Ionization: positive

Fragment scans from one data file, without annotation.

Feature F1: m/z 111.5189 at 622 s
70.9419	5
78.9988	4
79.9965	3
88.0043	100
89.0020	84
97.0096	57
98.0073	49
106.0147	4
107.0125	3

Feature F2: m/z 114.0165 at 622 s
109.0225	5
110.0202	81
111.0202	100
112.0179	40

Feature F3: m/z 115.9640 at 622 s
60.0446	17
74.9376	100
92.9482	43
115.9642	28

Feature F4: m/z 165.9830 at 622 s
142.9671	100
165.9830	9

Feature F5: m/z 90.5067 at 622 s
88.0043	100

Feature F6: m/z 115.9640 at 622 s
60.0446	16
74.9376	100
92.9482	45
115.9641	30

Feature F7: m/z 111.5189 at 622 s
70.9419	6
79.9966	3
88.0043	100
89.0020	86
97.0096	55
98.0073	49
106.0149	3
107.0125	3

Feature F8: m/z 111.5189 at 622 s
70.9419	8
88.0043	100
89.0020	98
97.0096	59
98.0072	61
106.0147	6

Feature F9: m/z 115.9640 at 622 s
60.0446	20
74.9376	100
92.9482	44
115.9642	29

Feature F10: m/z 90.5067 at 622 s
88.0042	100

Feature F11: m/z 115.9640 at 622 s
60.0446	16
74.9376	100
92.9481	45
115.9641	29

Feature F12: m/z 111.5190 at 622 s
57.9351	3
70.9417	4
79.9966	3
88.0043	100
89.0020	97
97.0096	55
98.0073	57
106.0147	4
107.0124	3

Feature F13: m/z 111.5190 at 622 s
57.9350	2
70.9418	6
78.9988	3
88.0043	100
89.0020	88
97.0096	58
98.0073	52
106.0147	3
107.0126	3

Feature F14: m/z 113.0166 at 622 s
71.9403	68
71.9519	78
90.0007	100
99.0060	70

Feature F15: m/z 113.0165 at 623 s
71.9403	78
71.9519	89
90.0007	100
99.0060	68

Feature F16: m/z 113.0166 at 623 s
71.9403	74
71.9519	81
90.0008	100
99.0060	63

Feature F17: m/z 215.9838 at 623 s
109.0225	6
110.0201	76
111.0202	100
112.0179	42
113.0166	6
113.9636	7
115.9641	2
139.9879	34
141.9834	13
144.9822	4
146.9803	2
154.9903	24
156.9907	9
158.9862	4
163.9906	3
172.9564	6
174.9568	3
181.0145	7
183.0099	3
213.9829	3
215.9838	2

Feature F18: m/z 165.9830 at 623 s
142.9670	100
165.9830	10

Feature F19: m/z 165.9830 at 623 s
142.9672	100
165.9832	9

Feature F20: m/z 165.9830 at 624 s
142.9671	100
165.9829	8

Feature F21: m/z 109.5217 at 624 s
87.0040	100

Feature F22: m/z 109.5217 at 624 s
87.0041	100

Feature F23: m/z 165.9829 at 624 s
142.9670	100
165.9829	8

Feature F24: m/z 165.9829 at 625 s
142.9670	100
165.9829	8

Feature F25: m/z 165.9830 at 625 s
142.9671	100
165.9830	8

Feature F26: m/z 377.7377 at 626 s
377.3201	100

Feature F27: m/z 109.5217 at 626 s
87.0041	100

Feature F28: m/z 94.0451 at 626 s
94.0451	100

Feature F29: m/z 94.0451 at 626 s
71.0292	100
80.0345	23

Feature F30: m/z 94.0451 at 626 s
71.0292	100
80.0344	22

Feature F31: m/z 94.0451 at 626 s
71.0292	100

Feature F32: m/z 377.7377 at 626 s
94.0451	100
95.0438	12
377.7378	52

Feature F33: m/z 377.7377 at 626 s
377.3199	100

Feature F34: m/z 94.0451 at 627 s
71.0292	100
80.0344	26

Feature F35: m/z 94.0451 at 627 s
71.0292	100
80.0344	25

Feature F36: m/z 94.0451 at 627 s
71.0292	100

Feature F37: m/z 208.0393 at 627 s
84.9597	100
143.9969	47

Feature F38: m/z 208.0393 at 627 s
84.9598	100
202.9619	57

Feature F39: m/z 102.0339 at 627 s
56.9650	100
70.0128	8
79.0179	42
88.0232	23

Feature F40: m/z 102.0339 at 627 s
56.9650	100
70.0127	10
79.0179	47
88.0232	24

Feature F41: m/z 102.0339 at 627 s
56.9651	100
79.0179	51
88.0232	28

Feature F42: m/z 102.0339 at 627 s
56.9650	100
79.0179	55
88.0232	25
97.0077	30

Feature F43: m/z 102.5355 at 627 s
56.9650	100
67.5100	15
79.0179	33
88.0232	25

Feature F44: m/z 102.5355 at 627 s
56.9650	100
79.0179	37
88.0230	26

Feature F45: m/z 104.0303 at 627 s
78.9970	23
97.0077	100

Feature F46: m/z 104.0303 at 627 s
62.9292	42
97.0077	100

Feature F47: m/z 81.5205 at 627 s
56.9650	100
67.5100	22
76.5152	10

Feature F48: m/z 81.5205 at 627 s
56.9650	100
67.5100	20
76.5152	12

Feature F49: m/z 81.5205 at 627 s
56.9651	100
67.5100	22
76.5152	12

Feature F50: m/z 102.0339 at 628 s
56.9650	100
79.0178	45
88.0232	30

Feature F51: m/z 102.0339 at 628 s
56.9651	100
79.0180	43
88.0233	25
97.0078	29

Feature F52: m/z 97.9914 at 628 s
56.9425	4
56.9650	100
72.9372	5

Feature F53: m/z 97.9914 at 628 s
56.9425	19
56.9650	100
72.9372	23
90.9477	8

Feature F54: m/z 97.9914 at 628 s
56.9425	5
56.9650	100
72.9372	6

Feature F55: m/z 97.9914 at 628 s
56.9425	6
56.9650	100
72.9371	6
87.0041	6

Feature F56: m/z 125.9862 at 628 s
97.9914	6
102.0339	100
104.0303	3
111.0390	8
125.9862	14

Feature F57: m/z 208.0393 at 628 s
94.0451	3
97.9914	6
102.0339	100
104.0303	3
125.9862	13
139.0179	8
167.0128	29
208.0393	2

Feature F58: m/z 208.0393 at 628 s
84.9598	100
143.9970	45

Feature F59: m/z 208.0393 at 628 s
84.9597	100
202.9620	69

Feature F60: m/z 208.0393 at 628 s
84.9597	86
202.9620	100

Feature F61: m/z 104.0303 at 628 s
97.0078	100

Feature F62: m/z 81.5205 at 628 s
56.9651	100
58.5048	6
67.5100	23
76.5152	11

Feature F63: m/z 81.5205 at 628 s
56.9650	100
67.5100	20
76.5152	9
